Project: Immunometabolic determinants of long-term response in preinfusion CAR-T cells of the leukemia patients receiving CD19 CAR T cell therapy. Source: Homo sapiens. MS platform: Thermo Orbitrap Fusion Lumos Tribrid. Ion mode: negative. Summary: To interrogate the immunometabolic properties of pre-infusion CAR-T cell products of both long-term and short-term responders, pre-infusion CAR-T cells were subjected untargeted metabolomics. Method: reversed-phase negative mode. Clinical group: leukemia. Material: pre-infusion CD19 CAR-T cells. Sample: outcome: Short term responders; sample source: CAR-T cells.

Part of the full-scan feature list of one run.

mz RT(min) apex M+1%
201.6855 6.88 1.3e5 -
132.9909 6.89 8.2e4 -
224.9794 6.91 6.7e4 -
210.9826 6.91 5.2e4 -
224.9965 6.94 2.0e5 -
514.2846 6.95 1.1e5 30
202.1120 6.95 7.9e4 -
247.0201 6.95 4.6e4 -
205.0087 6.98 1.6e5 -
204.9886 6.99 2.5e5 -
241.0105 6.99 1.9e5 -
245.0036 6.99 1.9e5 -
173.1187 6.99 8.1e4 -
225.0155 7.00 5.1e4 -
180.9925 7.00 5.0e4 -
195.0707 7.00 4.4e4 -
195.0077 7.01 6.0e4 -
431.2292 7.02 1.4e5 24
145.0085 7.03 9.6e4 -
209.0033 7.04 1.7e5 -
190.9940 7.04 1.1e5 -
276.9921 7.04 2.7e5 -
202.4733 7.04 1.7e5 -
249.0229 7.07 6.5e4 -
191.0138 7.07 6.1e4 -
112.9995 7.08 2.0e5 -
223.0002 7.09 3.4e5 10
116.9960 7.09 1.2e5 -
174.9992 7.10 1.6e5 -
179.0716 7.11 1.0e5 -
251.1270 7.11 8.0e4 -
168.9899 7.11 6.0e4 -
185.0034 7.15 1.1e5 -
202.0573 7.15 3.0e5 -
808.2851 7.15 6.1e4 -
255.0702 7.15 4.8e4 -
233.0046 7.18 9.1e4 -
274.9765 7.18 5.4e4 -
299.1494 7.18 4.9e4 -
202.0993 7.19 2.2e5 -
197.0217 7.19 1.8e5 -
198.9840 7.19 1.0e5 -
234.9838 7.19 9.0e4 -
201.6877 7.19 8.3e4 -
202.0517 7.20 1.4e5 -
188.9521 7.20 5.2e4 -
190.9489 7.20 4.4e4 -
260.9975 7.21 2.6e5 -
305.0234 7.21 1.9e5 -
287.2231 7.21 1.0e5 -
287.0328 7.21 7.3e4 -
179.0127 7.21 6.8e4 -
301.0486 7.21 4.8e4 -
268.9858 7.22 3.1e5 -
166.0513 7.22 2.9e5 -
321.0175 7.22 2.3e5 -
186.9993 7.22 2.1e5 -
194.9890 7.22 1.9e5 -
130.9928 7.22 1.5e5 -
265.0106 7.22 1.5e5 -
166.9933 7.22 7.0e4 -
227.0132 7.22 6.6e4 -
201.6832 7.23 2.4e5 -
255.0065 7.23 1.9e5 -
808.3125 7.23 1.1e5 -
267.0262 7.23 5.0e4 -
255.0264 7.24 9.2e4 -
241.0470 7.24 7.5e4 -
248.0802 7.24 5.9e4 -
128.0356 7.25 1.3e5 -
202.0443 7.25 1.1e5 -
187.1344 7.26 7.6e4 -
202.4728 7.27 1.9e5 -
250.9952 7.27 1.7e5 -
271.0011 7.27 1.5e5 -
202.9918 7.27 1.2e5 -
202.1153 7.27 6.3e4 -
213.1500 7.27 4.4e4 -
239.0132 7.28 5.3e4 -
215.0139 7.28 5.0e4 -
197.0043 7.29 2.3e5 -
212.9979 7.29 1.4e5 -
169.0087 7.29 6.5e4 -
173.1187 7.31 1.8e5 -
146.9878 7.31 1.3e5 -
221.0822 7.31 8.8e4 -
456.9946 7.31 4.9e4 -
202.0550 7.32 2.3e5 -
216.9900 7.32 1.6e5 -
339.2005 7.33 1.1e5 -
171.0077 7.33 5.3e4 -
303.0076 7.34 2.5e5 -
202.0518 7.34 2.3e5 -
333.0178 7.34 1.9e5 -
202.1119 7.34 1.1e5 -
319.0391 7.34 1.1e5 -
180.9900 7.34 9.3e4 -
211.0189 7.34 8.3e4 -
347.0339 7.34 8.0e4 -
237.0159 7.34 6.9e4 -
